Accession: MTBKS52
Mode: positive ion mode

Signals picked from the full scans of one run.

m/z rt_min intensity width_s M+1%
650.638 14.64 1.1e1 5 -
114.018 14.64 1.0e1 6 -
927.241 14.64 9.8e0 4 -
553.557 14.64 9.1e0 4 -
352.330 14.64 9.1e0 3 -
270.099 14.65 2.2e1 3 -
165.997 14.65 2.0e1 4 -
492.462 14.65 1.3e1 4 -
290.614 14.65 1.1e1 5 -
483.275 14.65 1.6e1 5 -
141.991 14.66 2.9e1 4 -
117.965 14.66 1.0e1 2 -
145.959 14.67 2.8e1 10 -
245.889 14.67 2.4e1 4 -
138.982 14.67 1.6e1 5 -
618.603 14.67 1.3e1 5 -
505.253 14.68 3.2e1 10 -
654.334 14.68 2.5e1 4 -
245.881 14.68 2.2e1 4 -
367.631 14.68 1.0e1 2 -
566.570 14.69 2.0e1 6 -
578.574 14.69 1.8e1 8 -
550.530 14.69 1.6e1 7 -
562.551 14.69 1.4e1 5 -
540.205 14.69 9.1e0 5 -
541.210 14.70 2.6e1 7 -
524.515 14.70 1.3e1 7 -
311.265 14.71 3.6e1 8 -
620.607 14.71 1.8e1 4 -
478.450 14.71 1.1e1 5 -
144.985 14.71 2.4e1 7 -
494.468 14.71 1.5e1 7 -
518.481 14.71 1.3e1 4 -
156.998 14.71 1.0e1 4 -
291.617 14.71 9.1e0 5 -
186.983 14.72 4.6e1 5 -
624.642 14.72 1.3e1 3 -
495.478 14.72 8.1e0 3 -
284.915 14.73 3.2e1 13 -
602.569 14.73 1.0e1 3 -
256.912 14.73 1.0e1 3 -
704.705 14.73 1.0e1 4 -
751.527 14.73 8.1e0 4 -
620.624 14.74 1.7e1 3 -
604.577 14.74 1.6e1 12 -
927.248 14.74 1.0e1 8 -
241.894 14.75 1.6e1 5 -
158.968 14.75 1.2e1 6 -
634.629 14.76 1.1e1 3 -
146.978 14.76 1.0e1 4 -
592.586 14.76 2.1e1 5 -
552.554 14.76 1.8e1 9 -
637.308 14.76 1.4e1 4 -
520.500 14.76 1.2e1 4 -
618.589 14.78 1.3e1 7 -
622.636 14.78 1.2e1 3 -
551.540 14.78 1.1e1 7 -
535.503 14.78 8.1e0 3 -
619.610 14.79 1.0e1 8 -
504.455 14.79 1.0e1 4 -
470.472 14.79 9.1e0 4 -
486.289 14.79 9.1e0 6 -
125.974 14.79 8.1e0 3 -
467.282 14.80 2.4e1 5 -
466.268 14.80 2.3e1 8 -
510.503 14.80 2.2e1 4 -
302.981 14.80 1.9e1 7 -
482.475 14.80 1.8e1 6 -
538.530 14.80 1.7e1 7 -
186.986 14.81 3.5e1 5 -
534.513 14.81 1.9e1 8 -
101.013 14.81 1.4e1 4 -
246.890 14.81 9.1e0 5 -
620.604 14.82 1.9e1 5 -
313.903 14.82 1.3e1 6 -
581.589 14.82 9.8e0 5 -
311.262 14.82 2.5e1 3 -
286.907 14.82 1.9e1 6 -
590.573 14.82 1.7e1 5 -
484.487 14.82 1.3e1 2 -
630.594 14.83 1.4e1 4 -
507.271 14.84 3.7e1 5 -
223.993 14.84 3.1e1 2 -
539.202 14.84 3.0e1 6 30
538.539 14.84 1.4e1 6 -
543.221 14.84 1.3e1 7 -
542.214 14.84 1.3e1 6 -
523.505 14.84 1.2e1 4 -
490.443 14.84 8.1e0 4 -
606.615 14.85 2.0e1 6 -
564.543 14.85 1.9e1 4 -
532.501 14.85 1.4e1 5 -
466.444 14.85 1.4e1 3 -
481.454 14.85 1.4e1 5 -
558.504 14.85 1.1e1 3 -
505.255 14.86 3.3e1 17 -
592.598 14.86 2.1e1 4 -
650.676 14.87 1.2e1 4 -
282.287 14.87 3.2e1 6 -
146.989 14.87 1.6e1 7 -
518.480 14.87 1.5e1 3 -
138.983 14.87 1.4e1 7 -
507.470 14.87 1.0e1 5 -
581.596 14.88 1.4e1 7 -
550.534 14.89 2.1e1 5 -
480.462 14.89 2.0e1 5 -
554.573 14.89 2.0e1 6 -
524.524 14.89 1.8e1 8 -
555.574 14.89 1.3e1 3 -
645.621 14.89 9.1e0 6 -
648.633 14.90 2.1e1 6 -
510.499 14.91 2.4e1 5 -
244.889 14.91 2.1e1 5 -
494.467 14.91 2.1e1 6 -
634.634 14.91 2.0e1 7 -
182.193 14.91 1.4e1 7 -
927.263 14.91 9.1e0 6 -
456.475 14.91 9.1e0 5 -
657.626 14.91 8.6e0 3 -
142.995 14.92 3.1e1 19 -
566.574 14.92 2.5e1 8 -
580.581 14.92 2.2e1 5 -
506.474 14.92 2.1e1 14 -
564.554 14.92 1.9e1 4 -
485.295 14.92 1.8e1 5 -
544.495 14.92 1.4e1 6 -
271.098 14.92 1.2e1 5 -
112.092 14.92 1.2e1 4 -
569.582 14.92 1.0e1 4 -
449.265 14.93 1.9e1 3 -
577.553 14.93 1.5e1 4 -
565.565 14.93 1.4e1 5 -
113.968 14.93 1.3e1 8 -
452.423 14.93 1.2e1 5 -
574.529 14.93 1.2e1 4 -
551.527 14.93 1.1e1 5 -
145.958 14.93 3.8e1 9 -
302.978 14.93 2.1e1 2 -
506.480 14.93 2.1e1 7 -
543.201 14.93 2.0e1 8 -
578.571 14.93 2.0e1 9 -
480.453 14.93 1.8e1 13 -
448.257 14.93 1.8e1 5 -
157.000 14.93 1.7e1 5 -
616.580 14.93 1.5e1 6 -
565.545 14.93 1.2e1 4 -
541.209 14.94 3.9e1 16 -
538.533 14.94 2.4e1 6 -
448.270 14.94 1.3e1 8 -
539.196 14.95 3.2e1 8 -
453.787 14.95 2.3e1 7 -
467.276 14.95 2.0e1 4 -
568.576 14.95 1.9e1 4 -
512.532 14.95 1.5e1 5 -
291.612 14.95 1.2e1 5 -
602.567 14.96 1.5e1 6 -
581.596 14.96 1.4e1 7 -
549.532 14.96 1.2e1 6 -
473.346 14.96 1.2e1 4 -
245.887 14.97 4.8e1 13 -
588.557 14.97 2.3e1 4 -
590.560 14.97 2.0e1 5 -
632.614 14.97 1.6e1 9 -
494.819 14.97 1.5e1 3 -
100.958 14.97 1.3e1 3 -
178.995 14.97 1.1e1 10 -
551.541 14.97 1.1e1 3 -
102.510 14.97 1.1e1 4 -
528.526 14.97 1.0e1 7 -
465.270 14.98 4.8e1 8 -
522.508 14.98 2.7e1 11 -
524.514 14.98 2.6e1 4 -
572.498 14.98 2.3e1 5 -
575.545 14.98 1.1e1 3 -
651.672 14.98 9.1e0 2 -
562.539 14.98 2.5e1 5 -
535.508 14.98 1.6e1 7 -
167.993 14.98 1.3e1 11 -
114.016 14.99 2.7e1 5 -
604.579 14.99 2.3e1 8 44
609.606 14.99 1.8e1 2 -
523.515 14.99 1.7e1 7 -
455.436 14.99 1.2e1 4 -
636.644 15.00 2.6e1 10 -
241.889 15.00 2.2e1 8 -
593.588 15.00 1.9e1 8 -
567.568 15.00 1.1e1 3 -
508.485 15.01 2.6e1 8 47
337.172 15.01 1.6e1 4 -
385.303 15.01 1.2e1 7 -
284.912 15.02 4.4e1 7 -
165.995 15.02 3.7e1 14 -
482.481 15.02 2.4e1 14 -
302.983 15.02 1.9e1 8 -
660.646 15.02 1.7e1 4 -
665.649 15.02 1.2e1 5 -
556.564 15.02 1.1e1 5 -
354.935 15.02 1.0e1 2 -
641.128 15.02 9.1e0 3 -
606.604 15.03 2.0e1 5 -
